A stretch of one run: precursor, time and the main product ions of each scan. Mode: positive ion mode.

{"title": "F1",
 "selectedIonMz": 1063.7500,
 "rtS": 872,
 "mz": [112.9009, 291.2219, 350.2520, 449.2947, 490.4379, 535.4633, 565.3528, 597.5639, 609.4030, 692.7834, 711.9129, 740.4880, 880.7273, 892.3461, 896.4612, 934.9042, 1018.2876, 1055.6265, 1063.7396],
 "intensity": [8, 8, 8, 8, 7, 7, 10, 7, 10, 8, 9, 8, 6, 7, 8, 6, 6, 7, 100]}

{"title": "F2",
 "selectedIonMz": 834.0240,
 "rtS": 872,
 "mz": [198.1236, 281.0507, 363.0096, 369.3531, 371.2394, 417.7904, 520.1677, 535.3293, 562.4494, 609.4194, 619.4247, 662.6017, 670.9439, 676.4774, 692.4800, 728.6301, 752.6207, 754.0986, 784.2639, 789.6780, 798.5775, 817.6673, 820.6033],
 "intensity": [50, 74, 68, 58, 47, 47, 74, 61, 89, 66, 47, 50, 53, 47, 89, 63, 53, 100, 47, 97, 53, 55, 61]}

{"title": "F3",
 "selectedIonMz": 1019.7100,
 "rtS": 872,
 "mz": [175.1362, 315.1568, 440.7986, 521.5040, 751.5095, 793.5400, 870.3836, 873.5849, 975.7307, 977.1567, 980.1021, 1019.7197],
 "intensity": [17, 13, 13, 19, 40, 14, 17, 13, 14, 13, 15, 100]}

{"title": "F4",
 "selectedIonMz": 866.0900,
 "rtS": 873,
 "mz": [253.8340, 288.1162, 362.8566, 385.8164, 395.7515, 425.3261, 526.3250, 534.1443, 535.3585, 661.4251, 668.1207, 703.4493, 725.4692, 725.6810, 737.6267, 763.7006, 781.5638, 789.1891, 804.4080, 846.0543, 852.0650, 852.5458, 866.0779],
 "intensity": [6, 7, 7, 8, 7, 13, 6, 16, 8, 6, 38, 6, 7, 6, 8, 6, 6, 7, 5, 7, 7, 8, 100]}

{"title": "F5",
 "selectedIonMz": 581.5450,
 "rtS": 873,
 "mz": [105.1019, 125.0279, 195.1052, 217.1471, 222.9816, 245.2298, 271.2113, 281.1884, 282.1911, 282.2780, 283.2781, 299.2838, 312.1714, 325.3209, 343.3134, 343.3393, 344.3464, 353.3425, 361.1020, 392.1901, 401.8789, 447.3029, 481.3899, 515.1921, 536.5282, 553.3115, 564.5457, 581.5515],
 "intensity": [18, 42, 22, 21, 23, 18, 23, 26, 20, 100, 20, 33, 20, 37, 24, 66, 39, 18, 23, 23, 20, 19, 20, 21, 35, 19, 38, 49]}

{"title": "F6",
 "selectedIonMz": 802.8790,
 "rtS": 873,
 "mz": [116.0787, 261.9209, 271.1322, 416.2432, 435.2809, 584.8878, 587.3737, 633.4008, 652.4249, 679.4110, 679.4697, 692.1105, 707.1035, 729.5277, 730.4529, 743.9153, 744.0040, 744.1881, 755.4888, 779.5041, 802.8776],
 "intensity": [61, 49, 59, 51, 49, 100, 54, 51, 73, 66, 56, 56, 49, 78, 63, 59, 51, 59, 73, 73, 61]}

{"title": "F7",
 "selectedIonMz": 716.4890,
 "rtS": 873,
 "mz": [118.0939, 276.2447, 281.1906, 384.3349, 415.2536, 495.3691, 670.5251, 677.4561, 680.0875, 688.9618],
 "intensity": [49, 40, 40, 44, 56, 100, 47, 71, 98, 40]}

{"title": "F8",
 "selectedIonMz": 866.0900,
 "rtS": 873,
 "mz": [115.0737, 174.1196, 233.1693, 272.1812, 303.2976, 331.2193, 393.8506, 404.9777, 508.0629, 574.0800, 601.3912, 639.3726, 645.4456, 669.3879, 680.4367, 706.5405, 708.6710, 741.9620, 784.9637, 808.6851, 846.8978, 862.1858, 866.0917],
 "intensity": [4, 4, 3, 5, 5, 4, 4, 5, 5, 6, 3, 4, 5, 4, 3, 4, 5, 7, 4, 5, 4, 5, 100]}

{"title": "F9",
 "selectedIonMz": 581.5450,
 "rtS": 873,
 "mz": [74.0966, 282.2795, 283.2788, 311.0229, 325.3169, 326.3206, 339.2071, 343.3373, 344.3319, 397.2510, 400.7749, 435.3927, 447.2914, 500.2296, 506.1789, 516.8461, 540.4365, 541.4313, 553.3211, 563.3755, 563.5220, 563.5552, 565.2759],
 "intensity": [11, 71, 28, 40, 39, 25, 17, 100, 12, 15, 24, 12, 10, 20, 15, 50, 11, 11, 11, 10, 13, 38, 12]}

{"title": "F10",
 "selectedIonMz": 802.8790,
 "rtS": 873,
 "mz": [101.0631, 117.0892, 135.1157, 173.1539, 185.8522, 209.2014, 289.2042, 341.0153, 446.2876, 465.2703, 503.3293, 509.5328, 516.8439, 523.3167, 549.3782, 577.8760, 580.2632, 589.3076, 591.3745, 609.4187, 617.4244, 640.4163, 671.9803, 679.4663, 695.4507, 728.6553, 775.5117, 789.3895],
 "intensity": [18, 16, 21, 15, 100, 15, 17, 18, 50, 15, 18, 19, 21, 29, 20, 22, 20, 20, 44, 18, 20, 22, 17, 24, 17, 16, 34, 20]}

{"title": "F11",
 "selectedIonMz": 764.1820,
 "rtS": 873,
 "mz": [87.0436, 183.0651, 185.1184, 195.1077, 219.7970, 230.1176, 261.2226, 267.1677, 267.8444, 283.2769, 319.2721, 344.8870, 382.7162, 397.0131, 409.4254, 440.2681, 498.3160, 573.1180, 585.3611, 627.4803, 634.5182, 692.5870, 719.6110, 722.9114, 723.5060, 724.4924, 724.5101, 728.8170],
 "intensity": [5, 4, 10, 5, 4, 6, 6, 7, 16, 5, 6, 4, 4, 5, 10, 6, 6, 6, 6, 5, 7, 4, 5, 7, 100, 12, 32, 6]}

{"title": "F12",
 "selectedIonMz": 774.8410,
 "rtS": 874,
 "mz": [323.1822, 357.1421, 373.2099, 380.7314, 431.1856, 446.1180, 480.3664, 497.1151, 515.4908, 542.3450, 660.0311, 691.5335, 734.9370, 762.5477],
 "intensity": [44, 34, 36, 31, 36, 39, 30, 34, 54, 36, 64, 100, 33, 33]}

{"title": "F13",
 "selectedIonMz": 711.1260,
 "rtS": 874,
 "mz": [221.0476, 231.1648, 412.2939, 445.2737, 457.1648, 491.3266, 494.1102, 495.1449, 512.3978, 541.3265, 586.7896, 620.4224, 667.4806, 677.5366, 679.4835, 684.0992],
 "intensity": [100, 71, 47, 53, 82, 66, 71, 90, 53, 50, 55, 63, 71, 50, 58, 76]}

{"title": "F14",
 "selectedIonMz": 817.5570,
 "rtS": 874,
 "mz": [97.0599, 117.0885, 133.0876, 193.9480, 205.1317, 205.1991, 221.0772, 249.1424, 273.1897, 291.2187, 302.2050, 365.2206, 424.2549, 427.8545, 565.5768, 601.3417, 683.0653, 686.4555, 707.4626, 733.3458, 736.9647, 744.9816, 773.5765, 783.7794, 796.0156, 817.5568],
 "intensity": [26, 29, 47, 22, 22, 32, 31, 26, 48, 22, 27, 26, 25, 30, 25, 25, 24, 34, 25, 24, 22, 25, 24, 53, 29, 100]}

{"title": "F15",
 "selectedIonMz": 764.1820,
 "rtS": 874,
 "mz": [103.0827, 112.0876, 115.0769, 157.1206, 179.1148, 283.2565, 283.2736, 418.7639, 420.3116, 452.0064, 488.8018, 527.8116, 542.2350, 547.8504, 549.7189, 589.9981, 651.4117, 696.9447, 697.4491, 711.4760, 719.5513, 720.4974, 721.3461, 723.4940, 723.5264, 724.4993, 729.6688, 731.4703],
 "intensity": [9, 8, 15, 13, 8, 8, 28, 8, 9, 15, 9, 7, 8, 7, 20, 8, 9, 8, 7, 8, 9, 8, 7, 100, 35, 30, 8, 8]}

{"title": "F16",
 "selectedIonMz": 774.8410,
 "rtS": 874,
 "mz": [79.0517, 123.0425, 175.1311, 186.1296, 214.1337, 310.9594, 335.2254, 467.8247, 477.2415, 486.2899, 523.4622, 547.3432, 571.1310, 576.1213, 576.8566, 619.3943, 622.4260, 638.4957, 713.5121, 728.5161, 729.5392, 729.7214, 755.5165, 774.8525],
 "intensity": [3, 4, 3, 5, 4, 3, 3, 3, 3, 3, 3, 5, 5, 4, 4, 3, 3, 5, 6, 6, 3, 5, 8, 100]}

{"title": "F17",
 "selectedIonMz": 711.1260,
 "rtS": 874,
 "mz": [115.0722, 216.1610, 224.2079, 229.0419, 274.1127, 317.1321, 438.4227, 450.3140, 457.3110, 503.8026, 543.3253, 619.3954, 627.4432, 684.0934, 688.1411, 693.4652, 698.1633, 711.1263],
 "intensity": [11, 8, 8, 6, 6, 8, 7, 5, 6, 6, 11, 7, 6, 6, 9, 6, 5, 100]}

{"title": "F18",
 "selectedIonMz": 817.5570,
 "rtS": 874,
 "mz": [99.0799, 115.0832, 264.1993, 284.1977, 289.0782, 427.2759, 428.2713, 505.3383, 505.3511, 530.4708, 551.3213, 638.6150, 675.7494, 686.5502, 692.1282, 694.4598, 701.4651, 702.1328, 707.4753, 735.9081, 740.5883, 784.7412, 789.5093, 795.2062, 806.4571, 806.5598, 815.5273, 817.5477],
 "intensity": [35, 56, 45, 49, 44, 36, 36, 50, 42, 35, 35, 40, 36, 55, 40, 38, 35, 40, 69, 35, 47, 42, 85, 44, 35, 45, 60, 100]}

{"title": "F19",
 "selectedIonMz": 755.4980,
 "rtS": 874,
 "mz": [115.0736, 221.1279, 337.1879, 349.2444, 371.0723, 398.3146, 410.7506, 455.3121, 482.3260, 574.2659, 576.3673, 597.6115, 715.1357, 737.6437, 755.5005],
 "intensity": [4, 5, 4, 5, 3, 3, 4, 3, 4, 5, 3, 6, 4, 5, 100]}

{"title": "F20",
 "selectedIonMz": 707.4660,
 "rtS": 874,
 "mz": [113.0610, 122.1062, 266.2408, 354.0324, 389.2452, 448.9645, 487.3525, 489.7366, 495.2707, 496.9470, 498.3867, 523.4755, 551.3359, 565.1793, 576.4303, 607.3741, 607.3908, 616.4257, 617.4355, 626.9615, 661.4611, 662.5178, 663.4163, 663.4443, 663.4720, 686.7488, 692.6941, 707.4766],
 "intensity": [4, 8, 3, 4, 3, 3, 9, 4, 4, 5, 6, 7, 5, 4, 4, 4, 4, 3, 3, 3, 6, 4, 4, 14, 8, 8, 4, 100]}

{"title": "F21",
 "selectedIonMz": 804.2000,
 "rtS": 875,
 "mz": [59.0548, 93.0694, 204.2104, 251.1660, 414.3398, 464.3135, 541.4772, 553.7689, 597.0198, 604.4302, 605.3715, 615.5853, 670.4785, 689.0370, 700.8306, 717.6384, 718.4703, 720.3530, 720.3760, 759.9835, 762.9779, 804.1986],
 "intensity": [5, 4, 5, 4, 4, 4, 4, 4, 5, 4, 5, 4, 7, 4, 5, 4, 4, 9, 12, 8, 7, 100]}

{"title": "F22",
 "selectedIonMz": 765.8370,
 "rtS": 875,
 "mz": [94.0668, 151.1480, 233.0768, 465.1352, 519.3892, 521.3251, 547.3713, 563.3763, 598.3367, 633.9125, 704.1276, 724.5024, 765.8482],
 "intensity": [4, 3, 4, 4, 3, 4, 3, 3, 4, 3, 4, 16, 100]}

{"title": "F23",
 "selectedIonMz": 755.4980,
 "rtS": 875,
 "mz": [88.0784, 115.0823, 163.1507, 474.3820, 570.9129, 584.7691, 588.2935, 599.5605, 704.4529, 707.2609, 709.2600, 726.8705, 755.5020],
 "intensity": [6, 12, 8, 6, 6, 5, 6, 7, 7, 6, 10, 5, 100]}

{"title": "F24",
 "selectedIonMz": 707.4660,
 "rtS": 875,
 "mz": [175.1357, 187.0422, 327.1989, 366.2680, 367.2124, 382.3851, 425.2923, 479.6630, 503.2205, 520.3038, 524.8270, 551.3340, 573.3691, 606.3761, 607.3959, 608.3969, 610.9269, 615.3937, 662.4383, 662.6404, 663.4545, 664.4609, 666.4492, 707.4641],
 "intensity": [9, 7, 6, 9, 6, 16, 6, 23, 9, 7, 10, 7, 6, 6, 37, 15, 10, 10, 7, 6, 16, 7, 6, 100]}

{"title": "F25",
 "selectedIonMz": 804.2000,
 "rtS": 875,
 "mz": [190.1265, 237.1785, 369.2224, 440.9556, 468.1190, 505.6691, 539.1197, 580.0508, 581.3144, 596.5790, 608.9811, 610.0822, 611.3158, 693.5471, 737.4944, 748.5554, 752.4041, 768.3214, 775.5255, 804.1964],
 "intensity": [5, 4, 4, 6, 8, 4, 4, 5, 4, 4, 4, 4, 4, 5, 4, 4, 4, 7, 4, 100]}

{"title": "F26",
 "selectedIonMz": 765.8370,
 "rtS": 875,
 "mz": [157.0948, 206.1370, 259.1567, 301.1452, 318.1938, 394.3112, 406.2784, 453.7923, 471.2248, 507.3536, 553.3710, 580.2901, 631.6736, 639.9024, 652.7632, 706.4916, 706.5222, 722.5347, 725.5764, 726.3922, 738.1514, 748.2047, 765.8389],
 "intensity": [7, 6, 11, 7, 12, 8, 6, 7, 7, 10, 11, 11, 9, 7, 12, 7, 6, 8, 7, 7, 7, 6, 100]}

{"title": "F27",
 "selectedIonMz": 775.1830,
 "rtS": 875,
 "mz": [59.0517, 99.0767, 133.0869, 272.1824, 294.6926, 331.2225, 342.9292, 368.0675, 371.2360, 488.3174, 500.7054, 561.3829, 617.5625, 621.4136, 629.4454, 648.4681, 650.9614, 664.4113, 687.7834, 699.9597, 713.4804, 745.9832, 775.1741],
 "intensity": [5, 11, 10, 11, 5, 5, 5, 5, 5, 6, 4, 5, 5, 6, 4, 6, 12, 6, 9, 11, 10, 9, 100]}

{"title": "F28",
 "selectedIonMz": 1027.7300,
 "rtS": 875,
 "mz": [297.0939, 342.2871, 498.3756, 601.9182, 603.3923, 621.0638, 635.5952, 656.6749, 664.7944, 702.7805, 740.8105, 747.0916, 797.8577, 814.5286, 833.8828, 956.9861, 971.1351, 1009.8784, 1010.6372, 1027.7433],
 "intensity": [8, 20, 9, 7, 12, 8, 11, 8, 7, 12, 8, 10, 10, 7, 8, 7, 8, 7, 7, 100]}

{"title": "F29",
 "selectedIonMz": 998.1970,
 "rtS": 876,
 "mz": [101.1007, 255.1736, 296.2403, 715.1652, 723.2581, 814.5090, 829.6107, 862.5577, 996.4093, 998.1919],
 "intensity": [6, 10, 9, 10, 4, 4, 4, 4, 5, 100]}

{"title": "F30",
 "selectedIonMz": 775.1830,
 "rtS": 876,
 "mz": [133.0888, 157.1098, 157.1200, 173.1181, 185.1097, 329.1932, 343.8901, 355.0739, 482.3632, 529.5297, 563.3676, 563.4573, 603.6049, 659.5995, 689.3881, 695.5802, 729.5843, 730.5101, 732.2426, 734.1357, 750.8488, 775.1829],
 "intensity": [4, 7, 5, 9, 7, 11, 6, 4, 4, 6, 4, 4, 6, 4, 4, 4, 4, 4, 6, 7, 4, 100]}

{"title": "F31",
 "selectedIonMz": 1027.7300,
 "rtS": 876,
 "mz": [236.1310, 375.3213, 387.0941, 438.7797, 447.2856, 451.9452, 608.5596, 654.2469, 755.8165, 781.5177, 839.5260, 847.2673, 875.9086, 882.4841, 886.9153, 917.2372, 928.9913, 975.9312, 983.4500, 1027.7426],
 "intensity": [11, 9, 9, 9, 9, 12, 9, 63, 13, 13, 9, 10, 8, 9, 8, 12, 8, 9, 11, 100]}

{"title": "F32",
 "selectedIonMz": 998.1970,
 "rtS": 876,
 "mz": [499.3330, 546.0995, 559.3472, 696.3785, 744.6276, 853.2139, 890.9740, 894.9137, 897.0641, 921.5143, 956.9476, 998.1836],
 "intensity": [5, 8, 9, 7, 5, 23, 5, 7, 11, 8, 5, 100]}

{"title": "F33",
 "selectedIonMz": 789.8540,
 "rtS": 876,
 "mz": [149.1366, 217.1049, 469.2743, 565.3409, 591.3663, 615.4185, 637.9505, 663.4342, 681.5263, 689.3755, 692.1215, 708.9400, 739.2192, 742.9717, 743.6917, 748.6077, 789.8544],
 "intensity": [4, 4, 7, 4, 4, 4, 4, 4, 6, 5, 5, 5, 6, 4, 5, 4, 100]}

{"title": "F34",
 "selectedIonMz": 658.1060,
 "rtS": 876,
 "mz": [89.0674, 115.0782, 133.0846, 197.1278, 245.0802, 253.2335, 305.2850, 374.7467, 387.2423, 459.2785, 469.2729, 548.4560, 612.3255, 642.5216, 646.9686],
 "intensity": [76, 39, 51, 34, 51, 31, 34, 39, 36, 100, 36, 46, 41, 73, 32]}

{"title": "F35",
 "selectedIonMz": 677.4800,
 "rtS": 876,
 "mz": [89.0609, 186.1285, 254.2895, 255.0560, 255.2322, 269.1615, 269.2565, 283.2598, 286.2502, 320.1623, 327.2985, 348.1864, 364.1432, 449.2912, 458.2518, 501.4437, 523.4803, 545.4664, 563.4802, 565.0571, 571.3533, 574.6935, 575.4744, 610.3204, 636.9622, 652.1556, 669.9457, 677.4841],
 "intensity": [5, 5, 4, 5, 6, 6, 5, 4, 5, 4, 7, 5, 8, 4, 4, 9, 5, 4, 8, 5, 5, 5, 9, 6, 4, 5, 6, 100]}

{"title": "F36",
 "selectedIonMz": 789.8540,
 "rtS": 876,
 "mz": [107.9656, 273.1794, 294.0171, 327.1902, 494.1361, 605.4343, 708.9208, 709.6802, 728.4995, 735.4755, 748.9352],
 "intensity": [47, 100, 89, 38, 45, 43, 51, 38, 43, 40, 53]}

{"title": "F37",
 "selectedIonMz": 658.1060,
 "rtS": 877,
 "mz": [87.0463, 89.0600, 133.0907, 176.0424, 255.1683, 281.1993, 357.2895, 398.7720, 405.3743, 459.2951, 523.2221, 530.3750, 542.5577, 549.3626, 557.3088, 570.4944, 575.3209, 584.3034, 596.5073, 623.5392, 646.3896],
 "intensity": [61, 58, 55, 95, 66, 79, 53, 63, 50, 71, 100, 47, 74, 55, 50, 71, 74, 53, 55, 47, 55]}

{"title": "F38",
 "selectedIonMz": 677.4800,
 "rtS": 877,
 "mz": [123.1196, 255.2369, 266.1049, 282.1956, 283.2674, 341.2511, 387.2388, 396.3140, 422.2671, 455.2694, 474.4221, 533.8391, 675.0739],
 "intensity": [41, 42, 27, 25, 55, 100, 34, 46, 27, 31, 27, 30, 44]}

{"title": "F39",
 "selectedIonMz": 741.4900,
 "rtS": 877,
 "mz": [117.0897, 133.0978, 163.0596, 186.1188, 265.1823, 311.1896, 315.1955, 460.2482, 467.2760, 469.4184, 497.4024, 520.5829, 527.9550, 562.3612, 657.5499, 705.5004, 706.5496, 723.4827, 730.5322, 731.0205],
 "intensity": [74, 58, 61, 87, 87, 68, 58, 100, 58, 64, 58, 64, 77, 74, 74, 58, 68, 64, 77, 61]}

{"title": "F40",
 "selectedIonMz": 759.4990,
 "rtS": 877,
 "mz": [89.0672, 97.1017, 136.1001, 221.0883, 280.1952, 362.3113, 463.3540, 497.3378, 504.3564, 554.3568, 585.5602, 621.4089, 628.9066, 692.1345, 698.6657, 715.4841, 715.5242, 715.6027, 722.3316, 736.8326, 755.4343, 759.5054],
 "intensity": [24, 22, 26, 20, 21, 19, 17, 42, 17, 18, 19, 18, 20, 31, 17, 17, 28, 20, 23, 27, 22, 100]}

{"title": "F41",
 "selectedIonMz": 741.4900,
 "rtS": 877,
 "mz": [159.1404, 181.0356, 185.1129, 206.1365, 215.1453, 244.1631, 248.0405, 256.2192, 312.0876, 313.2160, 434.3193, 482.3698, 553.3564, 559.2267, 611.6328, 670.4407, 692.4444, 699.4831, 710.5053, 725.7338, 741.4988],
 "intensity": [5, 6, 4, 6, 5, 5, 4, 4, 7, 8, 4, 4, 4, 4, 5, 5, 5, 4, 7, 4, 100]}

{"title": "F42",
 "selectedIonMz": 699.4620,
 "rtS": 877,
 "mz": [173.0629, 186.1173, 213.1130, 284.1690, 291.0014, 301.1851, 380.7515, 402.2770, 411.3504, 427.3130, 432.3428, 548.3671, 631.4688, 655.5859, 658.2848, 661.4323, 699.4687],
 "intensity": [6, 6, 6, 7, 7, 8, 7, 5, 7, 7, 5, 8, 7, 5, 6, 6, 100]}

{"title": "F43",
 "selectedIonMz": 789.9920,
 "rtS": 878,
 "mz": [101.0971, 117.0869, 184.0112, 214.1347, 261.1678, 265.1911, 353.2416, 408.6764, 469.6992, 502.9886, 624.4147, 648.2514, 674.1111, 679.9562, 721.5274, 726.6661, 728.4887, 728.5214],
 "intensity": [41, 32, 56, 31, 34, 100, 37, 63, 34, 44, 31, 31, 36, 41, 44, 31, 37, 42]}

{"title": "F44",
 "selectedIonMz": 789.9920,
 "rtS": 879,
 "mz": [117.0841, 201.1395, 215.1234, 227.1323, 253.1825, 291.2085, 374.2203, 385.3577, 427.7514, 465.2733, 491.2902, 513.4102, 557.0963, 567.9399, 573.3021, 590.0902, 591.2502, 591.3837, 606.6202, 615.5602, 618.5238, 687.6795, 691.6300, 692.4714, 727.5239],
 "intensity": [35, 34, 37, 31, 29, 32, 29, 28, 31, 28, 58, 29, 34, 28, 40, 32, 28, 51, 29, 34, 35, 38, 32, 40, 100]}

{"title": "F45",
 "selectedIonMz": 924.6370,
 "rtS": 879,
 "mz": [177.0895, 204.1502, 400.2621, 445.2831, 581.4450, 609.0924, 736.5201, 823.5565, 838.9741, 897.2692, 907.6281, 924.6409],
 "intensity": [3, 3, 3, 3, 4, 3, 9, 3, 5, 3, 3, 100]}

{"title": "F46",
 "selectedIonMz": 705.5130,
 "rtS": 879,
 "mz": [100.0753, 153.8231, 227.1323, 284.2708, 360.2057, 401.1317, 444.1331, 449.3033, 487.4626, 532.4509, 547.3604, 563.4970, 577.3993, 607.3838, 614.8008, 615.4084, 627.9717, 641.1198, 663.4416, 689.1329, 705.5054],
 "intensity": [19, 15, 14, 12, 10, 13, 14, 13, 10, 11, 19, 11, 10, 13, 22, 10, 16, 13, 13, 11, 100]}

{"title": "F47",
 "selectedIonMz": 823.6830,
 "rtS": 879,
 "mz": [337.1250, 495.4552, 591.9437, 597.6088, 692.4579, 736.1502, 766.9642, 767.6496],
 "intensity": [76, 80, 72, 76, 96, 72, 100, 80]}

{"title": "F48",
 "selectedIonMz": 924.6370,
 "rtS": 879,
 "mz": [380.7580, 430.1583, 445.1247, 489.3270, 510.3820, 518.3439, 652.4046, 680.5455, 701.5474, 704.7297, 713.4897, 783.9072, 798.9835, 828.5229, 850.5820, 897.2589, 902.2510, 924.6352],
 "intensity": [4, 4, 4, 5, 4, 4, 4, 9, 5, 26, 4, 7, 5, 4, 7, 4, 4, 100]}

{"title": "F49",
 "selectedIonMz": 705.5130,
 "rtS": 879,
 "mz": [101.0560, 230.1498, 235.1483, 352.0982, 462.3145, 477.3342, 500.2625, 562.3649, 591.4259, 607.5378, 615.3966, 643.5345, 669.6387, 692.6974],
 "intensity": [51, 44, 100, 51, 44, 45, 60, 51, 51, 38, 38, 51, 38, 36]}

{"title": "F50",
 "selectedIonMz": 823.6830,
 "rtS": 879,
 "mz": [177.1124, 270.2177, 349.2493, 395.1860, 442.4716, 446.9234, 474.0101, 557.4519, 563.3691, 599.4549, 666.5209, 721.4902, 735.4807, 739.6508, 742.9860, 760.7260],
 "intensity": [56, 94, 66, 66, 78, 94, 63, 66, 56, 69, 66, 63, 66, 100, 63, 56]}

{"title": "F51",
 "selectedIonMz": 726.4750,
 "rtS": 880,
 "mz": [97.0636, 231.1586, 285.2530, 290.2119, 390.2206, 439.0590, 491.4445, 512.7513, 545.3090, 553.3704, 557.4163, 559.3747, 596.5038, 599.5161, 622.4282, 623.2563, 632.8604, 640.4671, 642.4973, 685.4493, 686.4151, 687.5066, 721.3254, 726.4831],
 "intensity": [3, 3, 2, 2, 3, 4, 3, 2, 4, 2, 3, 2, 3, 3, 4, 3, 4, 3, 3, 21, 2, 3, 3, 100]}

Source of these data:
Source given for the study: cover crops
Preparation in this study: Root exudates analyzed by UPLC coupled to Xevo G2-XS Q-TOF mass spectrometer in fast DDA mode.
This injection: material: root exudate
Study: CoverCrop RootExudates LCMS/MS DDA
MassIVE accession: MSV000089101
